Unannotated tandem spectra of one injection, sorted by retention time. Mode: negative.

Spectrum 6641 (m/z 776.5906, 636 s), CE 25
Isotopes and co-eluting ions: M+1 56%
- 241.218,60
- 253.218,21
- 255.234,64
- 267.234,13
- 281.250,100
- 282.253,62
- 283.265,27
- 284.268,23
- 329.250,21
- 716.568,72

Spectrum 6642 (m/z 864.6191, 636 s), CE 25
- 78.958,21
- 152.995,30
- 283.265,70
- 311.276,15
- 329.250,41
- 355.265,100
- 357.282,18
- 419.258,37
- 777.550,34
- 804.595,76

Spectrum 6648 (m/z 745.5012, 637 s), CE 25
- 168.043,4
- 224.070,3
- 253.218,4
- 254.222,2
- 255.234,39
- 256.237,25
- 281.250,100
- 282.253,78
- 480.312,3
- 481.316,4

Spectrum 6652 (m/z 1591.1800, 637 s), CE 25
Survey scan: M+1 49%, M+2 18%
- 253.218,3
- 255.234,15
- 256.237,3
- 281.250,100
- 282.253,26
- 506.327,3
- 744.558,22
- 745.562,20
- 770.574,22
- 771.577,22

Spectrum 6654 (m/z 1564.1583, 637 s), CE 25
- 168.043,2
- 224.069,1
- 253.218,4
- 255.234,35
- 281.250,100
- 282.252,2
- 480.311,5
- 744.558,77
- 745.562,2
- 804.584,3

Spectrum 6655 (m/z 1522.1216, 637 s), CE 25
- 100.310,19
- 281.251,35
- 327.233,100
- 328.238,46
- 450.299,26
- 760.543,42
- 761.534,71
- 762.545,29

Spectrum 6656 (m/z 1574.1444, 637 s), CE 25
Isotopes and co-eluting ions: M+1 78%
- 78.958,31
- 152.996,46
- 281.250,52
- 283.266,94
- 305.250,8
- 417.243,16
- 419.258,72
- 437.268,26
- 701.516,100
- 788.548,71

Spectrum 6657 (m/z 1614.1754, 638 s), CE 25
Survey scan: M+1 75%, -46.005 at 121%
- 111.302,7
- 255.234,34
- 281.250,87
- 283.267,42
- 303.234,100
- 480.308,7
- 508.336,9
- 581.769,7
- 744.557,67
- 794.578,69

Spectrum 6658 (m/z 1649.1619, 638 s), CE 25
- 86.581,5
- 152.995,5
- 217.960,6
- 241.014,15
- 283.266,15
- 307.265,21
- 419.264,6
- 889.585,100
- 963.484,5
- 1156.124,5

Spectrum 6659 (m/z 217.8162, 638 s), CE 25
- 97.050,83
- 101.028,89
- 150.751,80
- 182.869,90
- 191.369,100

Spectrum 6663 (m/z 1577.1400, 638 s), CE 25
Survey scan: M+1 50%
- 140.011,9
- 229.196,8
- 283.238,17
- 283.270,71
- 284.268,18
- 327.234,100
- 328.238,35
- 480.312,15
- 790.542,57
- 791.546,63

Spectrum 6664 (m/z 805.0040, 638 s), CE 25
- 168.043,3
- 224.070,2
- 253.219,4
- 255.234,36
- 256.236,4
- 281.250,100
- 282.253,14
- 480.312,4
- 744.558,24
- 745.561,11

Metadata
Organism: Homo sapiens
MS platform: ABI Sciex 6600 TripleTOF
Genotype: wild type
Strain: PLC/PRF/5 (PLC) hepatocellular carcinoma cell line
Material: Cultured cells
Run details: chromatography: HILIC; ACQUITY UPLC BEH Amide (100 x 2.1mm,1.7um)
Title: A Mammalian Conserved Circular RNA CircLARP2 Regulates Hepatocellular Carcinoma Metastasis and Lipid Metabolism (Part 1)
